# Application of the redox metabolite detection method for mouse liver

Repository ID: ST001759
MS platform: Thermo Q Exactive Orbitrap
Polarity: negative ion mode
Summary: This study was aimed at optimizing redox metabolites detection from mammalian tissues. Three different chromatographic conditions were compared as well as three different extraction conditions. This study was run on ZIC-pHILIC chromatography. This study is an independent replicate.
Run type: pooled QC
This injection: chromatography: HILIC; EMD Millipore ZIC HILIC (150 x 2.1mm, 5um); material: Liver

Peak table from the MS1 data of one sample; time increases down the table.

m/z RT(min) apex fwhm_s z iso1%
375.115 8.75 3.9e4 13 - -
378.085 8.75 3.9e4 6 - -
277.033 8.75 3.7e4 19 - -
562.168 8.75 3.7e4 9 - -
254.078 8.75 3.6e4 12 - -
299.017 8.75 3.5e4 4 - -
377.054 8.75 3.5e4 3 - -
326.043 8.75 3.3e4 15 - -
248.065 8.75 3.3e4 7 - -
396.095 8.75 3.3e4 4 - -
185.118 8.75 3.2e4 6 - -
274.093 8.75 3.0e4 6 - -
363.999 8.75 3.0e4 4 - -
642.183 8.75 2.9e4 7 - -
225.186 8.75 2.7e4 6 - -
239.201 8.75 2.6e4 4 - -
328.078 8.75 2.6e4 9 - -
287.011 8.77 3.0e5 6 - -
570.998 8.77 1.4e5 4 - -
310.102 8.77 1.2e5 10 - -
364.991 8.77 1.2e5 4 - -
354.058 8.77 1.1e5 18 - -
377.043 8.77 7.6e4 6 - -
245.043 8.77 3.7e4 4 - -
276.987 8.77 3.4e4 4 - -
592.980 8.77 2.6e4 7 - -
373.083 8.78 2.1e5 15 - -
149.046 8.78 1.8e5 30 - -
125.001 8.78 1.1e5 10 - -
365.052 8.78 9.2e4 10 - -
341.073 8.78 8.5e4 10 - -
185.082 8.78 6.4e4 12 - -
72.017 8.78 6.0e4 16 - -
155.059 8.78 5.4e4 12 - -
144.038 8.78 5.2e4 19 - -
91.040 8.78 5.0e4 81 - -
353.201 8.78 3.9e4 4 - -
686.141 8.78 3.4e4 10 - -
73.793 8.78 3.3e4 10 - -
273.007 8.78 3.0e4 10 - -
74.025 8.78 2.8e4 6 - -
349.059 8.80 1.1e5 9 - -
663.153 8.80 7.0e4 16 1 55
231.098 8.80 5.9e4 9 - -
199.982 8.80 4.6e4 6 - -
347.026 8.80 3.5e4 6 - -
269.088 8.80 3.4e4 6 - -
224.083 8.80 3.1e4 4 - -
441.052 8.80 2.7e4 7 - -
294.071 8.80 2.7e4 3 - -
486.134 8.80 2.7e4 4 - -
332.056 8.82 8.5e4 9 - -
192.023 8.83 1.9e5 13 - -
529.086 8.83 8.8e4 7 - -
133.087 8.83 8.4e4 182 - -
352.077 8.83 8.3e4 6 - -
551.068 8.83 5.1e4 7 - -
393.065 8.83 4.1e4 7 - -
331.055 8.83 4.1e4 9 - -
145.123 8.83 3.6e4 10 - -
266.151 8.83 3.4e4 4 - -
318.052 8.83 3.2e4 6 - -
470.062 8.83 2.6e4 3 - -
396.971 8.85 1.4e5 6 - -
319.048 8.85 9.5e4 7 - -
339.057 8.85 8.5e4 13 - -
158.127 8.85 8.4e4 120 - -
137.036 8.85 8.0e4 19 - -
200.174 8.85 6.6e4 9 - -
500.050 8.85 4.9e4 6 - -
371.065 8.85 4.9e4 6 - -
382.064 8.85 4.9e4 6 - -
395.021 8.85 3.7e4 6 - -
257.016 8.85 3.4e4 7 - -
435.118 8.85 3.1e4 6 - -
346.126 8.85 3.0e4 4 - -
413.135 8.85 2.9e4 7 - -
247.171 8.85 2.8e4 4 - -
316.117 8.85 2.8e4 4 - -
373.024 8.85 2.7e4 7 - -
528.079 8.85 2.5e4 6 - -
342.133 8.85 2.5e4 6 - -
478.069 8.87 1.3e5 7 1 32
369.057 8.87 5.9e4 7 - -
394.938 8.87 3.6e4 12 - -
95.980 8.88 1.8e5 195 - -
364.991 8.88 1.7e5 7 - -
185.112 8.88 1.4e5 300 - -
162.049 8.88 9.3e4 6 - -
130.015 8.88 4.5e4 12 - -
372.032 8.88 4.2e4 6 - -
571.054 8.88 4.2e4 6 - -
347.043 8.88 3.8e4 4 - -
403.556 8.88 3.4e4 4 - -
427.940 8.88 3.3e4 4 - -
189.004 8.90 3.0e5 19 - -
368.056 8.90 2.3e5 14 - -
161.009 8.90 1.3e5 15 - -
112.988 8.90 1.2e5 18 - -
72.993 8.90 1.2e5 24 - -
